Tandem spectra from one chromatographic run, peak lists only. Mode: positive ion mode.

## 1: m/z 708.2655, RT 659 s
667.238,100 669.235,60 668.240,48 708.263,28
663.450,20 686.245,18 184.077,18 670.236,16
503.862,14 453.839,13 164.925,12 291.956,12
685.240,12 437.898,12 262.914,11 314.780,11
278.186,11 346.890,11

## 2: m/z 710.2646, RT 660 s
667.239,100 669.237,48 668.241,33 708.270,33
670.238,22 710.261,20 687.255,13 685.249,11
551.334,11 686.250,11 663.451,10 607.392,9
253.146,7 350.941,7 199.207,6 284.905,6
243.179,6 450.260,6

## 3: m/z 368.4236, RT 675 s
368.422,100 324.328,14 162.062,14 173.085,14
176.097,14 213.120,14 90.979,13 331.194,13
162.997,12 176.056,12 329.168,12 366.318,12
189.125,12 172.090,11 104.006,10 233.147,10
320.238,10 239.033,8

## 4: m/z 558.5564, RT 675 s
558.553,100 226.949,27 131.069,26 82.946,25
148.111,24 359.999,24 245.054,24 137.081,23
216.925,23 274.878,23 308.121,23 203.080,23
256.818,23 208.889,22 372.239,22 297.292,22
488.935,21 206.897,21

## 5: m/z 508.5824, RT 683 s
508.583,100 264.263,11 256.295,10 339.148,7
233.874,7 216.916,7 298.288,7 191.011,7
221.150,7 256.256,7 214.216,7 230.986,7
90.977,7 177.068,6 248.882,6 206.888,6
146.019,6 176.073,6

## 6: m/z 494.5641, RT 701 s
494.564,100 195.971,15 242.850,13 173.004,12
492.542,12 479.491,12 281.077,12 328.292,11
118.066,11 120.987,11 177.064,11 190.017,11
104.009,11 242.933,11 247.081,10 310.835,10
147.048,10 175.031,10

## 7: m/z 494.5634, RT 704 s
494.565,100 191.027,15 184.888,14 174.044,13
158.960,12 123.082,12 257.115,12 461.293,11
106.064,11 216.935,11 228.036,11 369.391,11
271.053,11 175.147,10 252.270,10 147.013,10
404.454,10 490.999,10

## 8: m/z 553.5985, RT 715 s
508.544,100 509.549,62 551.635,34 550.623,24
216.921,21 510.551,18 128.136,17 262.249,15
65.966,14 419.116,14 118.102,14 226.950,13
177.109,13 371.024,13 551.345,13 135.115,12
313.338,12 422.398,12

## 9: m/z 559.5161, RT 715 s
559.515,100 226.949,15 303.996,15 349.025,14
295.160,14 309.119,14 483.290,14 154.021,13
253.927,13 295.891,13 158.959,13 300.171,13
299.965,12 147.012,12 236.910,12 479.360,12
230.988,12 231.967,12

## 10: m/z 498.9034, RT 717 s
226.950,100 162.048,94 407.298,35 351.962,33
496.568,33 255.273,32 133.085,31 195.096,30
258.184,30 465.264,29 183.129,29 206.893,29
163.000,28 190.028,27 148.932,27 227.954,26
272.046,26 254.295,26

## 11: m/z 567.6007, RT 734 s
282.279,100 310.309,79 283.285,37 309.321,32
312.322,30 226.950,29 410.435,24 311.315,23
299.303,22 281.294,22 230.985,17 218.038,16
87.978,15 176.061,15 320.053,15 128.948,15
205.222,14 268.845,14

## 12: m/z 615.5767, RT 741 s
615.579,100 357.066,52 216.921,26 356.064,24
223.079,23 287.004,21 358.072,21 420.002,21
355.068,21 226.949,20 301.059,20 234.950,19
421.000,19 299.056,19 581.403,17 218.916,16
400.984,16 105.008,16

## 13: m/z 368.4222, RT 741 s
368.421,100 110.077,24 325.337,23 85.102,19
164.029,19 189.113,18 95.081,18 244.161,16
246.100,15 181.100,15 183.187,15 216.925,15
315.100,15 324.342,15 191.081,14 243.144,13
60.024,12 213.105,12

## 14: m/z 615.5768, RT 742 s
615.576,100 356.068,25 216.922,23 357.064,22
239.090,17 302.067,14 117.106,14 240.111,13
417.029,13 128.954,12 263.990,12 218.915,12
167.063,11 90.978,11 221.081,11 169.003,11
257.912,10 301.063,10

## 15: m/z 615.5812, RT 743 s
615.580,100 216.923,21 357.066,19 218.916,18
158.961,17 301.056,16 317.861,14 104.011,14
287.005,12 260.123,12 135.005,12 203.004,12
224.979,12 335.929,12 332.023,11 570.005,11
189.051,11 239.916,11

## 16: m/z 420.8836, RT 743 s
200.204,100 216.921,69 320.035,44 296.138,43
418.413,43 90.977,42 158.960,42 102.101,41
337.178,38 162.050,37 210.104,36 419.304,35
172.170,34 226.957,33 378.204,33 379.194,33
162.982,33 230.985,33

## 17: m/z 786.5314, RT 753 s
124.086,100 184.073,50 560.500,23 216.922,21
104.007,19 125.086,14 427.998,14 158.969,13
567.723,12 602.227,12 123.111,11 348.223,11
190.017,11 346.970,11 118.085,11 162.052,11
208.892,11 264.851,11

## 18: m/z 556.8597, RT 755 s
216.921,100 226.952,58 509.552,36 352.904,34
354.893,30 147.012,30 234.998,29 284.258,28
246.906,27 432.993,27 510.558,26 297.072,25
508.527,24 145.083,24 554.551,24 167.040,23
377.971,23 524.322,23

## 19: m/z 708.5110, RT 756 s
607.389,100 551.326,83 663.454,73 552.330,46
608.391,41 495.265,35 664.456,31 553.331,14
496.270,12 609.396,11 497.273,9 607.462,9
708.509,8 439.210,7 665.457,6 208.889,6
495.319,5 663.540,5

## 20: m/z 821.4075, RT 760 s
685.434,100 686.441,60 687.441,34 154.103,20
161.108,20 138.070,18 164.122,16 216.925,14
155.091,14 288.002,13 104.021,12 156.110,12
156.136,12 162.103,12 394.797,12 767.557,12
155.024,11 157.078,11

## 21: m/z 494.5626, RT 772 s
494.562,100 492.548,33 176.062,18 162.998,17
270.306,16 176.103,15 90.978,14 206.892,13
195.968,13 285.182,12 210.885,12 96.920,12
204.969,12 158.962,11 298.095,11 162.050,11
220.964,10 283.181,10

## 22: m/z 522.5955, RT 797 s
522.593,100 184.073,57 281.120,15 86.066,14
125.003,14 270.314,14 106.048,12 369.131,12
184.892,12 252.875,12 388.859,12 140.072,11
340.293,10 363.151,10 426.191,10 431.476,10
483.237,10 339.287,10

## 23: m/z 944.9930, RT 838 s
944.989,100 810.538,59 785.136,57 132.990,56
718.538,56 676.680,55 887.671,53 738.552,51
781.714,47 738.497,45 726.660,44 769.671,44
594.558,43 862.403,43 217.049,41 681.622,40
752.637,40 678.822,39

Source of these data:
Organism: Homo sapiens
Mass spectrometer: maXis
This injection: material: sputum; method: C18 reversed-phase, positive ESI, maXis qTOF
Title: Cross Sectional CF Sputum Samples
